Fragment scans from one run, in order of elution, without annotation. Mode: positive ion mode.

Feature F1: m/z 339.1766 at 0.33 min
mz: [86.0606,99.0464,101.0608,118.0876,119.0873,119.9469,126.0523,127.0351,127.0580,129.0385,132.0750,132.9830,138.0526,144.0669,161.0462,162.1154,165.0151,167.0825,168.0694,173.1375,178.0095,180.9837,186.0773,192.0647,202.0318,202.0546,204.0894,205.0918,215.0359,222.1006,225.0089,264.0327,307.1042,308.0070,331.1126,337.1833]
intensity: [22,25,119,999,46,23,34,23,32,21,24,30,46,70,27,22,25,28,51,31,22,26,79,23,33,24,154,42,46,45,29,35,43,34,22,24]

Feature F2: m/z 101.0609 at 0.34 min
mz: [83.0496,87.0605,98.9758,101.0609]
intensity: [145,41,68,999]

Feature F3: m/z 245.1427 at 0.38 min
mz: [84.0458,84.0831,107.0746,112.0498,112.0877,116.0721,116.0959,129.0647,129.1051,130.0531,130.0981,153.0592,155.0799,157.0954,158.9749,161.0389,167.0259,167.0855,171.0030,171.1141,175.1199,180.0474,182.9863,185.0975,187.1171,188.1071,199.1143,202.0529,204.0974,205.9846,207.0380,221.0060,225.1240,227.1052,241.1557,245.1434]
intensity: [55,118,61,566,54,183,68,64,86,86,54,54,63,242,100,72,59,82,52,59,210,57,54,57,61,77,54,55,59,57,59,63,75,154,52,999]

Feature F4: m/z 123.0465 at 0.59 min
mz: [75.5100,95.0488,111.0221,123.0495]
intensity: [141,255,125,999]

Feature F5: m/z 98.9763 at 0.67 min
mz: [96.9980,98.9768]
intensity: [121,999]

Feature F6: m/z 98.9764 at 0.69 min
mz: [97.9701,98.9772,99.0430]
intensity: [109,999,67]

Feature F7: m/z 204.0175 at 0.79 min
mz: [86.0979,88.0406,116.9842,130.0750,132.9717,133.0672,137.0293,142.9863,143.9328,143.9892,144.0294,144.9775,147.1111,151.0374,156.9606,157.0675,158.0112,158.9764,158.9966,159.0638,161.0664,161.9693,162.9982,163.0179,172.0670,173.1284,175.0296,176.9839,177.0114,178.1161,180.9983,181.0291,188.0706,194.0365,199.0085,202.1410]
intensity: [999,120,129,111,107,154,141,189,107,137,94,133,313,163,99,180,232,219,111,103,137,116,111,240,116,107,116,356,180,133,133,141,141,107,193,146]

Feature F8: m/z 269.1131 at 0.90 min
mz: [95.0882,123.0433,131.0035,132.9616,136.0621,137.0522,139.0492,142.1214,165.0517,167.0139,177.0069,178.1353,182.0822,185.9291,188.9854,198.9706,203.9326,206.9104,212.9958,216.9636,223.1016,225.1385,226.9880,227.9271,232.1467,233.9920,235.1622,243.0116,245.9526,247.1447,248.9981,251.0919,256.1324,256.1674,256.1942,269.1106]
intensity: [107,68,93,111,999,107,64,68,89,100,86,71,335,78,75,86,68,75,146,93,61,75,64,82,64,54,61,107,61,89,86,86,118,125,125,410]

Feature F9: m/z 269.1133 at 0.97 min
mz: [86.0984,100.0830,123.0491,124.0299,133.0707,136.0622,137.0454,137.0651,151.0016,160.9578,168.9229,170.9733,174.9662,177.0116,181.9823,182.0833,184.9233,186.0239,187.9375,201.0033,214.9593,222.0318,223.1163,226.1549,247.0310,252.1476,269.1134]
intensity: [80,93,83,39,62,999,65,130,73,78,65,91,65,62,31,70,60,60,52,73,67,39,93,101,54,75,636]

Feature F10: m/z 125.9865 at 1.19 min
mz: [84.9616,102.9733,125.9881]
intensity: [999,165,260]

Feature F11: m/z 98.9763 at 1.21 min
mz: [98.9760]
intensity: [999]

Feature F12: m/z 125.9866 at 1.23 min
mz: [84.9605,102.9732,110.0045,111.0467,120.9797,125.9887]
intensity: [999,182,112,89,85,213]

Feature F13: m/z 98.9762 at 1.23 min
mz: [90.1805,93.5907,98.9774]
intensity: [43,40,999]

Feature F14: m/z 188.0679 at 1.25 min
mz: [76.9317,104.9944,112.0809,113.9665,118.9707,129.0538,140.9647,141.0111,141.1010,142.9452,143.0036,145.9611,147.1132,153.0037,165.0043,172.0148,177.9802,181.9667,183.0188,188.0690]
intensity: [98,107,170,85,62,147,120,156,89,116,94,107,147,58,174,125,143,85,120,999]

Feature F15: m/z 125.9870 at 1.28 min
mz: [84.9612,85.9635,102.9704,125.9899]
intensity: [999,54,348,89]

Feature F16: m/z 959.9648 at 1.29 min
mz: [248.9123,319.9307,358.9970,362.9828,426.7794,457.0184,475.0778,480.1048,503.0924,525.1234,556.3998,598.7122,622.7588,633.4251,645.0829,646.4938,671.9309,677.9562,680.7828,680.8965,689.2050,700.9635,704.9183,708.4009,742.8809,743.7173,798.1152,803.9310,816.9761,918.0825,921.9987,923.0041,923.2514,939.9259,955.7888,959.9661]
intensity: [92,113,134,101,71,164,101,92,76,126,76,76,113,88,71,80,76,134,80,101,76,76,80,92,76,88,139,97,88,80,176,80,88,80,97,999]

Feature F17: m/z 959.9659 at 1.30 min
mz: [159.0236,238.9589,270.9860,291.0864,307.9963,354.8863,362.9172,406.0362,443.9685,460.0249,469.9231,530.8882,540.0547,540.8428,544.7515,552.7386,615.5289,639.9734,658.5836,671.0594,746.0103,747.5198,752.4915,763.9261,776.7338,830.8548,852.5008,853.6436,858.2824,864.4465,872.9497,901.8111,921.9943,922.0926,957.9835,959.9604]
intensity: [118,125,115,93,68,68,104,68,82,72,72,140,75,86,122,107,86,72,93,72,118,75,107,82,104,79,79,82,118,93,86,75,200,97,265,999]

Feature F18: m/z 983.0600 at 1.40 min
mz: [246.9197,270.9178,275.0747,337.2363,343.3707,385.2036,402.8914,412.2652,415.7380,453.9528,487.8229,565.9571,639.6620,642.2673,658.9402,663.3173,677.9809,678.9558,693.1334,694.4880,715.5673,716.3995,747.9879,790.0076,799.1249,839.8617,862.3046,894.2064,921.5660,922.0072,922.8589,922.9494,923.0068,924.0193,943.9974,952.1191]
intensity: [34,38,30,36,35,38,31,66,35,30,27,35,28,28,32,28,28,32,34,28,30,39,32,111,28,44,39,28,50,999,32,39,236,59,43,28]

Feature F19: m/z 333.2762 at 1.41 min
mz: [93.0709,125.1317,131.0043,145.0543,149.0598,150.9794,174.0325,175.0487,179.1244,190.0115,190.1295,195.1077,220.0183,224.0397,230.9326,239.2270,247.9678,254.8887,255.0674,258.2512,261.0442,264.9005,270.9259,287.2471,289.1325,291.1204,297.1120,314.9191,315.2227,317.1176,323.6839,329.2066,331.2273,331.2621,333.2796]
intensity: [140,131,193,53,149,136,101,123,114,88,131,140,70,75,83,96,79,88,75,83,114,118,88,140,83,88,75,48,70,88,136,88,96,394,999]

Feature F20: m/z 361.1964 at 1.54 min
mz: [86.0966,105.8851,115.0863,117.0620,133.1063,149.0202,153.1022,160.0979,168.0844,170.0530,175.1231,181.0924,190.1563,197.1335,198.0708,213.0465,229.1135,229.9947,230.1106,238.9461,249.0436,256.9778,274.1487,277.1480,282.1339,285.1676,299.1512,301.0217,301.1923,317.1303,337.1960,338.0143,344.1664,359.1572,359.1928,361.1988]
intensity: [49,79,75,53,49,49,60,68,75,66,51,49,51,62,58,49,51,51,49,49,56,47,56,47,56,62,58,86,64,56,49,58,94,53,77,999]

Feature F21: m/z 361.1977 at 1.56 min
mz: [96.0880,102.0372,115.0879,116.0714,118.0565,128.0731,132.0887,157.1092,159.0939,160.1012,161.0637,163.0760,170.0581,175.1216,176.0807,198.0884,213.0963,222.0226,222.0920,228.1127,248.1178,262.1522,280.9958,290.9383,299.1474,300.1501,303.0830,308.1393,329.1467,337.1976,338.8654,344.1590,351.6889,359.1681,359.1977,361.1969]
intensity: [38,39,44,68,39,51,47,47,240,53,53,39,72,134,41,71,47,51,48,39,50,50,60,39,86,48,53,39,44,75,44,50,41,47,39,999]

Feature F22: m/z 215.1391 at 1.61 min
mz: [105.9737,112.1148,112.1334,113.9643,116.0726,116.9144,132.9584,136.0758,138.9210,141.9547,142.0218,142.9514,143.0408,149.0300,149.9418,150.9731,153.9807,155.9729,156.9753,168.9776,169.1058,173.9609,173.9860,174.9735,176.8514,190.9952,191.9484,191.9731,192.1265,198.0792,201.1333,202.1342,204.0535,209.9835,210.9915,215.1376]
intensity: [79,82,82,116,707,82,795,101,85,88,94,207,116,82,82,374,104,811,88,151,145,292,437,122,122,122,129,789,82,182,85,94,82,628,82,999]

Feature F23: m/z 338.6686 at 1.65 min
mz: [84.0467,86.0977,87.1025,93.0427,112.0906,130.0852,136.0764,154.0943,174.0595,185.0270,195.0785,199.1138,201.1231,204.0872,205.0946,217.0765,229.1241,240.0970,252.9976,260.0913,263.1309,270.9648,278.0749,279.1348,286.1541,293.1636,294.0023,299.0703,317.9215,325.1924,328.1607,329.1990,329.6762,336.6754,337.0432,337.1115]
intensity: [345,999,139,143,143,157,143,134,152,134,224,148,488,161,152,143,264,125,152,121,166,193,188,152,202,125,130,130,125,130,143,125,251,134,125,184]

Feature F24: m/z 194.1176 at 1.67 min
mz: [86.0957,108.0890,127.0852,127.9978,133.9296,135.0024,135.0428,136.0480,142.1020,148.9753,148.9913,151.9356,152.9306,153.9859,155.0255,157.9994,165.9906,167.0489,168.9807,171.9898,173.9817,175.0125,175.1235,177.0037,182.1165,194.1163]
intensity: [30,30,35,42,44,58,251,52,49,35,56,23,61,40,40,58,49,26,30,196,24,63,38,68,52,999]

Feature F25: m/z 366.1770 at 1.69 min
mz: [101.0691,116.0682,123.0548,129.0604,129.1019,140.0820,150.0981,153.0202,164.9973,176.0311,182.1413,196.0510,206.0874,214.1086,218.1360,223.1149,224.1048,227.1046,229.1546,240.0987,244.0949,245.2718,251.1154,263.1416,276.1444,285.1662,291.1809,293.1366,302.3439,303.1986,337.2138,347.0912,349.1350,364.1398,364.1930,366.1781]
intensity: [187,107,610,76,111,156,80,55,63,72,55,59,55,55,84,191,55,154,135,76,61,72,999,74,105,72,59,67,80,57,149,59,82,67,72,940]

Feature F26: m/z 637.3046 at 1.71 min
mz: [120.0821,131.0679,141.0683,158.0946,184.0697,202.0854,226.1221,230.1340,231.0992,244.1509,258.1254,265.0257,287.0873,295.0976,305.1606,314.1148,316.1152,358.0705,364.1695,391.2249,397.2343,424.1085,432.0351,449.6615,453.0337,484.9393,489.2074,495.1046,506.2229,546.5737,606.8372,620.2960,621.2819,629.7227,632.4534,637.3093]
intensity: [68,30,37,69,30,102,31,33,25,29,36,26,31,28,34,53,28,34,26,30,35,26,25,40,45,37,34,39,31,29,39,32,50,32,35,999]

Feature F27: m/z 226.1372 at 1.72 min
mz: [86.0989,91.0528,98.9763,112.0783,113.9621,115.0879,119.0511,120.0540,125.9723,132.9791,136.0762,137.0807,138.0824,139.9998,140.0466,155.0820,158.0123,158.0908,159.9176,160.9751,163.9761,167.0926,169.1094,172.0331,175.1194,176.1211,183.9210,194.0896,202.9552,203.1017,209.0993,216.8155,218.1233,219.1380,224.0606,226.1378]
intensity: [145,53,52,34,38,57,150,28,26,33,999,174,32,72,52,26,33,59,33,35,60,28,33,29,467,55,28,26,31,59,28,42,32,36,33,411]

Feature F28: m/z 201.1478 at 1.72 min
mz: [86.0978,87.0997,95.0601,98.9758,112.0893,116.0732,116.9828,128.9390,131.1267,132.9572,139.9997,155.9798,156.1123,157.1169,158.0109,158.0931,158.9995,159.9442,160.9753,175.1182,177.0129,177.9808,178.1112,184.1444,192.1186,192.1408,195.9615,199.1790,201.1469]
intensity: [999,70,22,240,30,52,58,36,22,22,50,21,54,22,29,82,28,20,39,470,29,24,23,26,26,21,28,51,897]

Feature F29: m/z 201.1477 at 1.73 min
mz: [86.0980,87.1006,98.9777,116.0710,130.0984,158.0932,158.9945,175.1189,176.1185,177.0080,185.1012,195.0166,195.9672,199.1798,201.1484]
intensity: [999,55,70,44,21,41,20,349,34,26,21,20,25,65,731]

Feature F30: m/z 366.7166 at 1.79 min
mz: [84.0461,88.0435,101.0721,128.1085,129.1057,130.0890,136.0781,147.1099,167.0807,173.1277,174.1308,174.9028,186.0826,188.1796,201.1242,202.1318,203.1023,207.2141,213.1234,221.1010,228.1748,258.1434,259.1365,287.1387,299.0876,300.0663,329.1999,331.1077,336.7904,357.6632,357.7081,358.1728,358.2101,358.7407,365.1655,366.7136]
intensity: [61,39,145,87,67,88,55,62,46,999,123,60,43,39,470,89,74,55,66,38,58,52,62,123,54,50,39,50,40,45,183,44,66,52,43,399]

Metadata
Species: Mus musculus
Mass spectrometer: maXis
Sample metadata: method: reverse phase C18, ESI positive, maXis Impact HD; antibiotics: none; strain: C57Bl/6; health: NASH, obesity, HCC; extract: ethanol-water (9:1); time: 11 months; treatment: high-fat diet; genotype: wild type; material: feces
Title: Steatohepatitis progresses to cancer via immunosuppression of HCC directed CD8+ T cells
